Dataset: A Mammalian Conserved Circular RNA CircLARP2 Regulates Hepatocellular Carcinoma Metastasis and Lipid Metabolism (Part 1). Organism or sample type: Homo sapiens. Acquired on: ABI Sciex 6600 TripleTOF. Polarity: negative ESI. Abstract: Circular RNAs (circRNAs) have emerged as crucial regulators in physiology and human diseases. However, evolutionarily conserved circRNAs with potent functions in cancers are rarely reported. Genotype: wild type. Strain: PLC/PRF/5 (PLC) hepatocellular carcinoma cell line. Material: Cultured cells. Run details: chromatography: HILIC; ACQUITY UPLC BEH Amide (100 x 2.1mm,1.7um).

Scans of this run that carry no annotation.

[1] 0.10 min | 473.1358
59.0165 11
61.9891 4
92.9240 2
94.9299 2
108.0203 4
116.9284 14
117.9242 2
119.9439 2
121.0343 2
141.0187 4
146.9517 2
146.9636 18
176.9237 4
194.9226 2
194.9481 4
201.8952 4
202.8987 2
205.0339 2
212.8307 2
218.8710 4
258.9275 4
270.7998 2
274.9103 2
276.8849 2
276.9363 2
294.8166 2
388.0742 2
393.0170 2
396.8622 2
411.0358 2
417.1461 6
429.1382 6
429.1527 4
445.1369 30
446.1335 4
473.1313 100

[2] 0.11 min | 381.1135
59.0111 6
61.9891 3
92.9253 1
96.9572 2
108.0217 1
116.9284 1
118.9687 1
119.9454 4
121.9419 1
124.0378 1
141.0204 1
146.9619 4
154.9528 1
177.9026 2
183.0482 1
194.9422 1
196.0542 2
211.0367 1
212.0443 4
220.9485 1
223.9579 1
224.1135 1
227.2037 1
227.8777 1
280.9069 2
280.9234 1
283.2669 1
302.8785 1
304.0608 1
304.0780 1
318.8768 1
325.1198 1
337.1212 1
339.1030 1
353.1138 3
381.1109 100

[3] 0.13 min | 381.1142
42.0003 1
42.9978 1
59.0122 7
61.9880 6
79.9517 1
89.0281 1
92.9253 1
92.9375 1
93.0324 1
94.9203 1
96.9572 2
116.9770 1
119.9439 2
121.0312 1
121.9419 1
146.9619 3
154.9493 1
196.0503 2
198.9095 1
211.0347 1
212.0504 3
212.0586 1
280.8998 1
281.0223 1
281.9016 1
283.2527 1
288.0617 1
288.0784 1
297.2778 1
299.2021 1
304.0731 2
309.0427 1
318.8593 1
325.1147 2
353.1059 3
381.1109 100

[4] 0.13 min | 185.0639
59.0165 7
89.0268 14
108.0217 100
109.9389 14
135.9492 7

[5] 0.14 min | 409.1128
59.0144 83
61.9914 67
96.9240 17
119.9423 33
121.9450 33
146.9500 17
146.9636 100
152.9756 17
165.8946 17
237.0963 17
238.8152 17
246.9613 17
247.0540 17
255.2327 17
289.0905 17
325.1932 33
365.1038 17
381.1328 17

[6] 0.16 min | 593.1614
121.9435 34
146.9670 100
231.9449 66
291.8925 34
322.8561 66
341.1060 34
349.8604 34
369.1017 100
369.1206 34
397.0973 100
397.1953 34
397.2122 34
500.1175 34
591.2994 34

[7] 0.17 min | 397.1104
59.0165 14
61.9903 4
92.9294 3
96.9572 4
108.0217 10
119.9500 6
146.9602 3
172.9577 3
236.8909 3
254.9028 10
254.9230 3
280.9116 3
296.8588 3
311.1037 3
313.1120 4
315.1067 3
325.1046 3
325.1273 3
340.1077 3
341.1086 18
342.0877 4
343.0812 3
352.1112 3
353.1138 7
355.0890 7
368.1089 4
369.1152 70
370.1201 4
379.0892 3
397.1057 100

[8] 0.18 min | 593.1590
61.9858 1
61.9936 1
119.9454 2
146.9721 11
204.9212 2
231.9449 4
232.9518 1
237.8564 1
288.8994 1
289.9010 1
291.8877 1
322.8359 2
322.8511 1
335.0707 1
338.8727 1
349.8499 2
499.1187 1
500.1175 1
575.1843 1
591.2755 2
591.3028 1
593.1561 100

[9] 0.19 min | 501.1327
59.0111 1
61.9847 2
61.9914 1
116.9238 1
119.9423 1
121.9388 1
141.0121 1
146.9704 2
176.9387 1
184.9408 1
194.9324 1
210.8367 1
211.0347 1
225.1054 1
239.1171 1
245.9069 1
255.2349 1
276.8896 1
276.9527 1
315.0369 1
336.8375 1
336.8633 1
337.2296 1
358.8908 2
371.0425 1
379.0864 1
470.1317 1
473.1099 1
473.1313 2
473.1527 1
499.5614 1
499.5803 1
501.1298 100

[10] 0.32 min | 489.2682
283.1132 100

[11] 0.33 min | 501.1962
121.0266 1
146.9653 2
229.0203 1
283.1085 21
284.1141 3
302.8736 1
358.8748 1
457.1222 1
471.1468 1
472.1477 1
489.2543 17
501.1895 100

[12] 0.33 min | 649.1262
146.9670 6
285.0030 6
352.0084 3
352.9977 3
354.0095 6
354.0307 14
355.0255 3
380.0090 3
422.0363 3
459.0259 3
460.0500 3
501.1266 8
501.1424 3
501.1990 48
502.1747 3
502.1998 6
530.0721 6
530.0851 6
647.0568 3
649.1315 100

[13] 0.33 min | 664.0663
146.9653 2
183.9276 1
222.8847 1
401.8379 1
500.8373 1
501.1864 1
530.0721 1
634.0481 1
649.0850 1
649.1100 2
661.9460 1
661.9678 1
664.0590 100

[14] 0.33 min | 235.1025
79.9554 100
98.9486 50
155.1487 50
198.8857 50
198.8956 50

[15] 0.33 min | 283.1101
61.9880 25
79.9592 25
267.0784 75
268.0874 100

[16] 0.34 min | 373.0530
59.0165 31
96.9572 8
117.9334 8
146.9653 16
209.9318 8
251.0432 8
283.1132 50
283.2551 16
293.1374 8
343.0005 39
344.0084 16
344.0240 16
373.0508 100

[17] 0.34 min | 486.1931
61.9880 25
146.9653 75
221.0759 50
221.0926 75
231.9428 25
235.0971 25
373.0400 50
373.0508 25
406.2241 100
406.2524 25

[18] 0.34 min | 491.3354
235.1035 8
283.1108 100
284.1094 10
285.1145 7
489.2543 8

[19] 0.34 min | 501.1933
61.9903 5
146.9619 2
221.0759 2
235.1057 5
283.0872 7
283.1108 27
283.1321 2
284.1189 12
285.1193 10
489.2574 5
490.2618 2
491.2642 7
501.1895 100

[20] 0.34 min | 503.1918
146.9619 20
221.0759 5
222.8889 5
235.1035 10
249.1167 5
283.1061 5
285.1240 10
489.2357 5
491.2455 5
501.1927 59
503.1985 100

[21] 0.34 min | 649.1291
100.9405 8
354.0254 23
355.0493 8
380.0144 8
501.1895 15
501.2021 8
503.1638 15
503.1828 23
504.2298 8
530.0883 15
649.1351 100

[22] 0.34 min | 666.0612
666.0556 100

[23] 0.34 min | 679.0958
666.0593 100
667.0569 14
679.1013 19

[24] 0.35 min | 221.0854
79.9567 8
98.9514 100

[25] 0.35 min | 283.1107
59.0165 1
63.9448 4
79.9554 5
80.9675 2
100.9490 1
101.0577 1
111.9339 1
143.9000 5
148.0233 2
179.9984 13
267.0829 17
268.0874 4
283.1132 100

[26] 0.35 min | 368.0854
61.9847 16
61.9925 16
63.9425 31
143.9017 16
236.0568 31
267.0829 16
283.0801 16
283.1061 100

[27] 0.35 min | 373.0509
59.0100 7
61.9903 7
79.9567 7
203.0308 7
283.0990 22
293.1518 15
342.9953 22
343.0240 15
343.9849 7
344.0162 22
356.9900 7
373.0536 100

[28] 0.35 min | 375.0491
59.0198 40
61.9925 80
134.0374 20
146.9687 100
194.9461 40
342.9979 40
344.9890 40
345.9971 20
346.0154 40
373.0373 40

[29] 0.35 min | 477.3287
61.9858 20
146.9670 40
183.9257 20
193.0458 20
207.0731 40
221.0800 100
222.8763 20
235.1035 60
346.0128 20
375.0374 40
397.2177 20

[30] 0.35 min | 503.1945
283.1108 100
489.2668 12
503.1985 7

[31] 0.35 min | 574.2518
61.9880 7
146.9687 14
282.2320 14
283.1037 100
284.1023 14
357.7949 7
368.0820 98
369.0936 7
489.2668 74
489.3755 7
490.2556 7
503.1607 14
503.2238 7

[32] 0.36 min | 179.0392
79.9567 100
81.0308 50
94.9805 100

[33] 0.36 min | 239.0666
45.9911 17
45.9997 17
59.0100 33
59.9659 17
91.0186 17
98.9458 33
98.9514 33
123.0414 33
123.0507 33
123.0570 17
143.1088 33
149.0080 33
151.0802 33
157.1257 50
162.0210 17
167.1385 17
176.8863 17
179.0702 33
206.9942 17
207.0427 100
223.0315 67

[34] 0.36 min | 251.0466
78.9185 100
78.9222 50
79.9567 50
154.0166 50
157.1222 50
169.0605 50
170.9420 100
207.0407 50
223.0336 100
236.1108 50

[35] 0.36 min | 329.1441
63.9437 40
79.9554 80
81.9529 20
143.9000 20
145.9009 40
179.9908 40
180.0795 20
181.9908 100
234.1544 60
249.0213 20
249.1899 80
329.1403 100

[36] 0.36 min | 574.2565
283.0895 18
283.1085 100
368.0820 36
435.0909 36
435.1026 18
489.2605 27

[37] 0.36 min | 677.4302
283.1061 17
284.1071 8
368.0847 17
489.2792 17
677.4216 100

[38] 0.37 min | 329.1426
79.9579 49
165.0885 16
186.9988 16
234.0641 16
234.1608 82
236.8973 16
245.0461 33
249.1899 100
273.0474 49

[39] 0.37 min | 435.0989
61.9903 25
80.9650 100
96.9627 19
146.9636 13
148.0302 6
178.9950 6
179.0063 6
179.0401 13
227.1169 6
235.0949 6
254.9028 6
265.1461 44
281.2461 6
337.2038 13
350.1154 6
371.1291 19
421.2169 99
421.2371 73
421.2832 13
422.2124 6
435.0968 67

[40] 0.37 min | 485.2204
59.0122 25
61.9880 25
96.9586 75
127.1082 25
134.0358 25
178.9987 25
207.0690 50
233.1556 50
265.1461 100
277.1445 100
321.2121 25
347.1324 25
373.0888 25
421.2025 25
421.2255 50
435.0850 50
435.2052 25
485.2191 75
